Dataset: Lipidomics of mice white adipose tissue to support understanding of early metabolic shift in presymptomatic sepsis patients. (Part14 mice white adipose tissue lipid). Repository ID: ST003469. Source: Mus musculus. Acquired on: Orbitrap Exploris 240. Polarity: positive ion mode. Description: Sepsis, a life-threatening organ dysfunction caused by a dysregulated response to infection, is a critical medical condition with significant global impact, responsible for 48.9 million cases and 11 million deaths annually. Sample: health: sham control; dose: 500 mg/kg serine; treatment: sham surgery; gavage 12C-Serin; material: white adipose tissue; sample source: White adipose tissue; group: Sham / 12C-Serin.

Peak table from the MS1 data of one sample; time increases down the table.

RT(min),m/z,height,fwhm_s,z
16.27,782.081,1.9e5,3,-
16.27,750.556,1.8e5,9,-
16.27,463.131,1.6e5,9,-
16.27,814.698,1.3e5,5,-
16.28,876.801,7.8e5,5,1
16.28,288.922,4.6e5,11,-
16.28,936.288,2.3e5,3,2
16.28,572.437,2.1e5,10,-
16.28,368.425,2.0e5,11,-
16.28,939.287,1.7e5,3,-
16.29,839.710,1.6e6,4,1
16.29,855.684,7.8e5,4,1
16.30,881.699,1.7e6,4,1
16.30,685.436,1.7e5,8,-
16.31,705.583,3.0e5,9,1
16.31,476.306,1.7e5,10,-
16.32,907.715,1.5e6,5,1
16.32,950.817,8.3e5,9,1
16.32,955.773,3.6e5,5,1
16.32,1006.879,3.1e5,6,1
16.32,972.752,1.8e5,5,1
16.32,216.923,1.5e5,7,-
16.35,912.801,1.3e6,5,1
16.35,917.757,5.3e5,4,1
16.35,969.867,4.7e5,5,-
16.35,721.580,3.5e5,10,-
16.35,933.730,2.8e5,4,1
16.35,226.952,2.8e5,11,-
16.35,992.865,1.5e5,7,1
16.35,778.583,1.3e5,3,-
16.36,371.240,2.5e5,10,-
16.36,1324.357,1.3e5,3,2
16.37,616.463,2.0e5,11,-
16.37,772.568,1.5e5,6,-
16.38,1137.321,8.1e5,3,-
16.38,484.384,2.4e5,11,-
16.38,672.411,1.9e5,10,-
16.38,781.581,1.7e5,7,-
16.39,884.854,1.3e6,4,-
16.39,856.819,1.1e6,3,-
